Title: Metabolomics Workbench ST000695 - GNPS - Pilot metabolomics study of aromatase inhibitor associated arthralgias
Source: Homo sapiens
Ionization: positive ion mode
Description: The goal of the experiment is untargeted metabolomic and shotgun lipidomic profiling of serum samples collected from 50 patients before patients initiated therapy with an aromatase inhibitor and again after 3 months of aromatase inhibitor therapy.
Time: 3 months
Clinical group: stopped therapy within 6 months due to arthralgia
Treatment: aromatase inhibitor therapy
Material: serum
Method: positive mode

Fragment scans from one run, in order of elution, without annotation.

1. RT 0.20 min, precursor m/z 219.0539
54.9849 4
56.9640 2
71.9492 3
98.9697 100
116.9800 3
158.9868 25
159.0235 16
176.9959 3
177.0331 3
177.9703 4
203.1289 2

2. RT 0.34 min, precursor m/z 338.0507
71.0344 22
73.0314 4
88.0593 18
90.0561 5
105.0845 4
141.0566 2
177.0328 100
179.0298 97
230.0323 4
232.0296 7
283.0329 4
285.0310 14

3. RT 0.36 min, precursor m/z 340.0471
71.0384 13
73.0354 7
88.0644 13
90.0612 7
105.0896 3
177.0431 34
179.0400 100
181.0371 34
196.0664 2
232.0439 4
234.0407 4
285.0477 5
287.0441 9

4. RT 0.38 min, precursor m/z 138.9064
80.9498 100

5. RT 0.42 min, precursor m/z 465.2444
112.9004 3
120.9665 5
136.9405 57
202.9688 16
218.9432 37
284.9744 25
292.8750 2
300.9486 84
382.9491 8
465.2479 100

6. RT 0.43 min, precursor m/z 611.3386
136.9403 11
218.9436 5
234.9176 10
316.9209 15
332.8955 8
414.8990 9
415.9002 1
430.8671 1
430.8817 1
469.2140 1
512.8779 10
513.8839 1
551.2176 2
611.3382 100

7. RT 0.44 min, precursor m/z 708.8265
136.9392 20
218.9438 18
234.9171 51
316.9181 49
332.8935 64
414.8957 41
430.8698 13
512.8752 87
528.8093 2
528.8330 3
528.8600 13
610.8488 100
626.8222 3
708.8231 50

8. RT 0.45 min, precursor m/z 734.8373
136.9390 22
218.9401 20
276.9041 19
292.8753 94
456.8838 43
456.9116 23
472.8429 29
480.9199 24
554.8564 26
554.8800 18
570.8403 49
578.9142 26
636.8628 34
734.8317 100

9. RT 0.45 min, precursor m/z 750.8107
234.9181 22
276.9054 28
292.8724 75
300.9474 20
316.9180 19
456.8771 32
472.8367 21
472.8622 49
554.8588 32
570.8331 66
594.8733 25
652.8425 50
733.4985 25
750.8120 100

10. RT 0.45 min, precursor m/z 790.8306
136.9400 18
218.9433 24
234.9163 49
300.9481 12
316.9192 88
332.8954 54
398.9211 20
414.8973 43
496.8976 67
512.8726 71
594.8765 99
610.8495 83
692.8564 46
790.8283 100

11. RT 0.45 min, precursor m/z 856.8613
218.9422 26
300.9449 35
316.9214 82
332.8940 22
398.9239 36
480.9272 82
496.9023 62
562.9317 37
578.9052 100
594.8759 45
660.9045 44
676.8826 44
758.8763 41
774.8691 22

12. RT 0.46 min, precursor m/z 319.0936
94.9324 8
136.9406 49
138.9388 100
218.9443 22
220.9419 40
234.9099 2
236.9150 22
274.9104 9
319.0964 54

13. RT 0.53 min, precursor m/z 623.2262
195.0337 3
219.1727 9
220.1812 6
237.0869 4
325.0969 12
337.0983 7
360.9586 2
387.1776 3
388.1870 5
404.2052 2
425.1340 32
427.1355 10
525.0531 3
623.2243 100

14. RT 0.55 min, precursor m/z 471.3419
89.0576 10
101.0948 21
133.0852 24
235.1539 31
277.0950 68
307.1435 36
373.1721 79
471.3407 100

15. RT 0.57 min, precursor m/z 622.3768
105.0703 6
121.0657 3
133.0926 3
203.1440 3
219.1725 90
267.1241 5
387.1807 41
404.2053 18
409.1600 5
415.2090 4
426.1443 12
428.1294 9
453.1766 5
622.3688 100

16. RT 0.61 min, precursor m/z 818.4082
119.0855 11
135.0799 3
281.1377 6
387.1798 20
404.2065 11
415.2114 100
432.2378 45
818.4091 16

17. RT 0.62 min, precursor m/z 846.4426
119.0858 13
135.0805 5
281.1386 10
295.1180 2
397.2010 2
415.2104 100
432.2374 40
846.4405 14

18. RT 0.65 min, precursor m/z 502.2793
88.0770 14
119.0844 7
133.0616 1
135.0872 1
281.1409 3
415.2149 20
431.3616 3
449.3569 1
467.3552 1
467.3842 4
485.2482 3
485.3663 2
502.2835 100

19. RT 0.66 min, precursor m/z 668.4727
89.0597 5
119.0873 7
145.1205 7
159.1398 4
195.0354 5
415.2061 7
432.2335 7
437.1942 7
453.1607 13
453.1822 10
473.2667 11
474.2716 49
659.9690 8
668.4695 100

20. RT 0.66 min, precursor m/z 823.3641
409.1605 11
437.1930 100
453.1656 10
823.3688 21

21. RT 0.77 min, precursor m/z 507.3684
59.0570 5
89.0615 5
103.0755 4
116.9683 3
133.0935 4
147.1028 5
177.1074 2
189.1503 9
191.1275 9
195.0359 4
425.1514 8
489.3633 4
498.8575 54
507.3710 100

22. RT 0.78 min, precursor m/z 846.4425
119.0858 10
135.0804 3
281.1386 7
415.2107 100
432.2378 31
846.4418 10

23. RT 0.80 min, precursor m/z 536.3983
159.1365 8
281.0454 5
395.1126 5
438.1885 15
451.1649 4
453.1441 4
454.1689 100
476.1369 6
476.1598 17
503.1015 4
519.2248 19
519.3819 4
524.7429 5
527.8806 21

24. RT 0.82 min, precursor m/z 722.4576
263.2004 100
308.2592 92
415.2181 2
438.1910 2
453.1556 3
453.1821 2
454.1744 4

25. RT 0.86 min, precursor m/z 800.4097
119.0860 9
135.0801 3
281.1395 6
313.1210 15
369.1834 63
386.2089 30
397.2020 3
415.2118 100
432.2394 25
800.4124 16

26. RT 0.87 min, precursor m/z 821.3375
407.1377 13
407.1833 8
437.1918 15
453.1664 100
821.3449 9

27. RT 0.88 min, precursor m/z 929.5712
415.1984 1
415.2221 2
416.2151 3
437.1948 8
453.1617 3
473.1458 2
514.1851 2
514.3183 14
515.1904 15
515.2798 1
515.3215 17
867.3644 8
869.3656 2
929.5784 100

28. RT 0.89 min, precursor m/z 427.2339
59.0619 44
59.0910 1
89.0597 1
101.0620 1
134.0912 1
232.9935 1
284.1750 2
324.3289 1
363.3150 2
391.3166 2
410.3145 4
410.3328 2
427.2367 100

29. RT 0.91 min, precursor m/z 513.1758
110.9752 2
189.0263 3
191.0412 2
215.0426 4
229.0559 3
233.0460 2
245.0335 3
275.0512 3
289.0750 2
319.0901 7
379.1016 11
453.1596 45
471.1716 3
513.1797 100

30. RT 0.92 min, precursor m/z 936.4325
119.0852 10
135.0794 2
281.1400 9
385.1610 2
393.0828 6
415.2134 100
432.2346 20
449.1487 63
505.2034 3
505.2257 9
522.2379 25
522.2678 3
936.4438 39

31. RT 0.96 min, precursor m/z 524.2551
331.1316 12
339.0393 3
377.0916 6
387.1947 6
394.0931 3
395.1014 20
433.1553 7
450.1520 4
451.1641 100
507.2261 6
524.2574 11

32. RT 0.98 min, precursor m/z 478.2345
119.0880 18
165.0288 6
353.1794 5
353.1946 4
405.1519 3
405.1685 7
419.2056 6
433.1737 38
437.1649 3
437.1935 7
461.2199 100
461.3661 3
478.2379 56

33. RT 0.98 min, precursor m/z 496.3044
83.0911 2
100.1130 18
119.0849 4
197.1900 2
283.1688 4
283.1834 2
322.2288 2
397.1989 3
397.2117 5
436.1493 5
436.1896 3
437.1975 7
479.3625 3
496.3040 100

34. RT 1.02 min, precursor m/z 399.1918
83.0497 6
119.0849 23
129.0717 5
175.0167 8
199.0726 6
227.0469 8
235.1423 5
283.1102 5
287.0716 22
299.1591 5
321.2132 5
338.9646 7
343.1314 100
399.1957 57

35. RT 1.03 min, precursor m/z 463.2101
59.0626 28
147.0670 1
195.0396 3
227.0307 4
403.2411 4
415.2032 1
418.2037 9
433.1854 8
463.2119 100

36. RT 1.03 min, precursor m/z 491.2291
59.0630 14
59.0711 3
195.0331 1
286.2511 4
311.1807 6
432.2086 5
491.2325 100

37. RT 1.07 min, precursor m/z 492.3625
59.0636 8
159.1353 4
184.0728 22
195.0297 7
251.0450 34
307.1121 33
309.2512 5
363.1747 75
419.2276 36
474.3009 5
474.3621 6
475.2434 9
475.2961 100
483.8453 20

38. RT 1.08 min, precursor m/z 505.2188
105.0679 39
119.0828 14
300.2611 52
337.0286 42
393.0718 100
393.0905 32
423.1341 47
444.9731 16
487.4148 33
488.3337 50
488.4115 67

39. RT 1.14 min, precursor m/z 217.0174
55.0597 4
83.0497 9
98.9773 18
101.0618 8
111.0401 2
115.9673 7
155.0704 67
157.0185 3
158.0225 2
173.0840 27
175.9839 7
175.9985 9
200.1964 5
217.0193 100

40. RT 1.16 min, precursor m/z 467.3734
81.0699 4
111.0818 4
135.1155 14
389.3446 55
413.3307 49
431.3536 100
449.3455 34
449.3680 34

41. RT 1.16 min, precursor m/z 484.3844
101.0583 7
133.0863 6
177.1096 6
263.1252 4
273.2390 11
327.2046 22
403.3591 22
413.3452 9
421.3519 4
431.3506 33
449.3593 39
467.3248 6
467.3668 69
484.3862 100

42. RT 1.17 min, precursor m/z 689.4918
59.0539 2
115.1153 8
133.0877 4
159.1331 10
274.2729 100
275.2780 38
292.2965 4
319.2490 8
495.3113 7
495.3329 9
680.9737 8
689.4910 94

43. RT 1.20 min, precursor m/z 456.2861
59.0628 19
60.0655 2
98.0961 1
135.0773 1
156.1369 29
161.1360 2
251.2009 2
385.3057 1
397.1914 2
403.3307 2
421.3299 2
439.3011 1
439.3469 2
456.2863 100

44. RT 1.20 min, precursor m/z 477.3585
219.1749 17
336.2626 5
417.1465 6
447.1942 18
447.2211 6
468.8493 100
477.3522 43

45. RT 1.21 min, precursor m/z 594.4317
119.0877 7
145.1283 10
149.0237 7
159.1367 7
195.0397 18
203.1614 10
281.1560 12
299.2524 6
319.1966 9
532.2747 18
577.1290 8
577.2849 8
585.9154 42
594.4280 100

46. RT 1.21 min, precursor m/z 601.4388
89.0638 3
133.0880 2
147.1004 3
161.1136 2
195.0400 3
203.1620 5
274.2670 11
275.2758 2
335.2258 5
335.2592 2
481.1664 9
497.1599 2
592.9109 12
601.4456 100

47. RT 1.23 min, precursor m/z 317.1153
81.0686 6
154.9301 4
196.9188 14
196.9472 7
246.2337 9
256.2655 11
256.9627 24
256.9796 9
257.0060 3
264.2449 4
274.9801 3
282.2616 16
300.2637 17
317.1139 100

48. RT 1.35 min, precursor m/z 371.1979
57.0723 2
59.0635 1
71.0506 1
83.0520 2
95.0508 1
101.0612 1
147.1170 1
159.0201 19
165.0285 1
195.0370 2
211.0521 1
215.0820 11
310.9786 1
371.1983 100

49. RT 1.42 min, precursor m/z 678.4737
184.0716 2
247.2052 3
502.2555 3
535.2922 2
535.3053 2
539.3160 2
558.2936 11
616.2479 3
618.2545 2
618.3042 34
619.3193 3
661.4470 17
676.2811 2
678.4766 100

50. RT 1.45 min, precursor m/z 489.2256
59.0627 37
105.0668 3
119.0845 2
133.0639 11
231.1060 2
249.1169 7
250.1184 7
310.1777 6
415.2074 3
416.2292 10
418.3900 2
436.3808 3
472.2744 12
489.2277 100

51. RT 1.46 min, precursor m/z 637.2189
59.0624 11
184.0706 2
195.0369 18
517.3522 2
520.3496 7
533.1830 3
539.8242 5
559.3550 5
559.3783 3
577.2255 3
577.2514 2
577.3696 6
577.3919 3
637.2206 100

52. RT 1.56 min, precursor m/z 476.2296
195.0358 3
375.1029 4
419.0872 3
431.1735 100
435.1190 16
441.3237 7
459.2721 6
476.2353 48

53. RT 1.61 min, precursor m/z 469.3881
179.1395 9
291.2365 27
305.2425 7
327.2619 19
349.1673 11
367.3550 10
391.3631 17
397.3467 13
405.3674 5
415.3512 58
433.3680 73
451.3120 7
451.3814 19
469.3870 100

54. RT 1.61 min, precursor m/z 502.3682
119.0898 4
121.0654 3
165.0975 3
247.2055 6
291.2344 5
313.2763 5
359.2116 10
361.2752 4
439.3145 2
443.2796 15
484.2786 6
485.2784 7
485.3487 19
502.3703 100

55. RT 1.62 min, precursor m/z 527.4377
59.0626 39
133.0889 15
195.0390 9
327.1853 8
328.2008 32
482.2599 19
497.7818 5
518.3238 22
527.4319 100

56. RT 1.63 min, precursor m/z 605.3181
59.0611 4
104.1095 4
184.0657 2
184.0781 4
195.0321 2
217.0158 6
411.0366 2
478.3134 4
546.3470 9
547.3564 39
605.3207 100

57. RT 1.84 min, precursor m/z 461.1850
119.0850 54
120.0905 20
135.0818 14
281.1798 57
282.1429 13
299.1877 10
341.2021 25
359.2010 10
401.1478 14
401.2109 10
415.2191 12
416.2172 100
433.1497 36
461.1857 59

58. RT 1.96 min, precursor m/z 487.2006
219.0542 19
353.1284 5
427.0077 3
487.1996 100

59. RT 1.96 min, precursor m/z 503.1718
59.0623 11
104.1074 7
444.2597 100
460.2411 78
486.2929 48

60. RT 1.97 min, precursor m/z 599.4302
318.1875 4
319.1949 100
337.2014 15
526.2928 4
599.4387 55

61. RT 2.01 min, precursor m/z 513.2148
105.1094 2
184.0732 4
185.0756 4
186.0785 4
195.0370 5
232.9846 3
250.9913 3
319.1918 3
455.6983 3
457.1506 100
495.3584 4
513.2164 53

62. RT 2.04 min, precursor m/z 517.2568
59.0654 8
104.1098 5
105.0756 4
119.0844 19
119.0923 8
161.0206 9
413.1092 2
414.2703 5
429.1623 2
440.1148 10
457.3024 3
458.2738 8
458.2907 20
517.2578 100

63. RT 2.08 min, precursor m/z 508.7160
60.0822 20
86.1009 34
104.1059 35
124.9992 29
184.0667 37
195.0302 9
251.1908 21
435.1505 21
435.1719 21
455.3580 21
473.3586 100
490.3220 22
491.2851 24
491.3726 58

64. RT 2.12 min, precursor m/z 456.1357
299.0250 11
340.2049 4
349.2308 5
359.0552 7
369.0656 5
385.1098 2
399.0802 84
415.1080 36
417.0744 2
433.1183 29
435.1175 2
443.1122 18
456.1401 100

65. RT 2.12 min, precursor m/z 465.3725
162.0981 22
165.0338 17
195.0415 37
213.0527 82
221.1417 26
235.1476 51
259.0151 100
281.0509 22
283.1903 37
331.1368 32
409.1039 27
409.1282 44
448.2302 93
448.2621 28

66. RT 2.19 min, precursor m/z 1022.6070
433.1561 7
492.3442 100
534.2745 17
1022.6055 11

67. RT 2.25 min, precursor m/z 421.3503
71.0843 15
89.0608 31
129.0186 20
133.0817 65
140.0060 10
151.0908 16
239.1499 100
326.0320 47
361.2181 99
404.2349 61

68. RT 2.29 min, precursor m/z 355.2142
295.1947 100
313.2068 27

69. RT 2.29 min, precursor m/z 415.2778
119.0855 9
295.1942 100
313.2039 23
355.2165 19
373.2292 4
415.2826 44

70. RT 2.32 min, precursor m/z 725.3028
116.9668 10
195.0352 100
237.0818 3
531.2750 4
665.3649 3
725.3032 85

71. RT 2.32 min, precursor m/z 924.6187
177.1164 4
195.1221 37
377.3261 80
394.3536 100
411.0739 4
412.0402 4
438.3758 3
510.3624 7
531.2617 6
531.2871 4
667.2921 4
847.6038 7
847.6161 3
924.6101 10

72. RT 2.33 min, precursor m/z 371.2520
59.0630 6
116.9665 3
156.9801 5
158.9964 5
170.9919 10
173.0104 4
185.0123 5
195.0360 14
268.2680 5
313.1643 26
330.2029 11
331.1775 5
354.2017 4
371.2575 100

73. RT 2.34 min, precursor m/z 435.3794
59.0644 40
59.0863 6
117.0078 6
183.0527 8
229.0093 12
232.9807 9
295.1952 27
296.1917 13
399.3298 8
417.3326 30
435.3799 100

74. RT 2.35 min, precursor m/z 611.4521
279.2358 8
280.2359 3
295.1950 100
313.2062 22
355.2119 6
355.2273 4
404.3616 11
491.2216 9
551.4336 87
558.4581 4
569.4419 10
576.4667 19
594.4797 20
611.4430 11

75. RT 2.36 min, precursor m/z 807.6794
295.1941 56
313.2118 10
489.2130 10
490.2237 25
551.1999 6
551.4319 100
569.4478 8
613.4510 11
649.4062 10
670.3872 7
747.3958 16
747.4670 8
747.5191 8
807.6800 44

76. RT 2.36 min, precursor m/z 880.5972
119.0860 7
151.0961 5
263.1287 3
307.1155 4
333.3002 7
350.3263 10
397.2023 8
411.1798 4
531.2755 100
548.3022 38
803.3762 2
820.5455 4
863.6095 2
880.6003 19

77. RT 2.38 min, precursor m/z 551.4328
119.0855 27
120.0900 14
135.0783 5
237.1654 19
238.1671 12
295.1950 37
298.1339 5
309.1324 13
399.2081 11
400.2211 7
414.1925 11
491.2340 9
534.2912 100
551.4379 21

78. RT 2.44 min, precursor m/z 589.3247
59.0633 14
119.0854 1
395.0775 1
531.2748 1
587.4290 1
589.3278 100

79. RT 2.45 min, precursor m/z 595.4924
195.0340 21
279.2353 20
391.3553 22
401.1951 90
405.3728 21
435.3456 26
464.3746 18
535.1896 27
542.4605 13
559.4670 37
560.4733 91
577.4843 100
578.4855 27
595.4888 91

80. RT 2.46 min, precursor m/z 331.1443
91.0565 11
116.9700 6
149.0245 7
205.1010 6
220.1243 100
222.1352 9
225.0674 8
234.1450 10
235.1475 63
236.1188 7
251.1454 5
281.1103 7
313.1356 16
331.1440 94

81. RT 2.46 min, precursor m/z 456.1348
227.1207 4
231.1345 4
277.0696 4
281.0957 8
323.0894 4
351.1361 7
359.0425 12
361.1357 3
377.0591 8
387.0512 8
415.1042 5
433.1203 13
443.1108 10
456.1350 100

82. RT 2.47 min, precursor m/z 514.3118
100.1100 35
100.1229 100
119.0845 39
119.0945 13
135.0762 14
195.0322 66
199.1683 17
217.1796 52
461.4055 50
497.4178 52

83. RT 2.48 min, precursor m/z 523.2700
59.0632 13
104.1050 1
184.0730 8
195.0311 2
223.1418 1
403.2144 20
421.2148 1
463.1974 1
463.2258 3
463.2863 1
469.4114 1
505.4148 2
506.3560 2
523.2697 100

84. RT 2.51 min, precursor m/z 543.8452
104.1098 9
162.9465 4
316.9458 4
323.2269 4
330.2137 4
341.3013 3
459.2348 3
506.2800 4
506.3622 9
507.2890 4
507.3584 7
513.7982 7
514.3199 3
543.8458 100

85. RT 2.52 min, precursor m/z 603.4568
321.2099 100
339.2194 15
603.4625 57

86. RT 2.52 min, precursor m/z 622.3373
104.1081 5
184.0746 5
428.0130 1
447.2146 2
459.2241 6
503.2385 2
503.2614 1
506.2710 2
506.2932 5
524.3682 7
562.2151 3
562.3121 11
563.2688 2
622.3375 100

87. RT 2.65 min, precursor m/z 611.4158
279.2214 3
279.2427 3
280.2345 4
296.2289 7
355.0755 4
356.0785 9
524.3779 3
558.4439 5
558.4772 6
576.4630 7
576.4843 5
594.4716 4
594.4976 4
611.4113 100

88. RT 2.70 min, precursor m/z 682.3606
337.0250 1
393.0840 1
525.1758 3
581.2415 13
637.3047 25
680.1791 1
682.3627 100

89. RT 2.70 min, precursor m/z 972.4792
525.1797 2
581.2424 16
637.3047 100
638.3085 4
654.3317 25
972.4810 15

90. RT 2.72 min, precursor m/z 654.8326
337.0239 8
393.0862 8
469.1168 4
525.1798 24
526.1837 5
581.2411 76
582.2466 21
637.3025 100
638.3085 57

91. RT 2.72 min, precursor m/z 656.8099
337.0229 3
525.1807 4
526.1812 5
527.1833 9
581.2415 11
582.2433 10
583.2463 40
584.2479 3
637.3046 26
638.2998 4
639.3109 100
640.3101 9
654.3282 3
656.8091 6
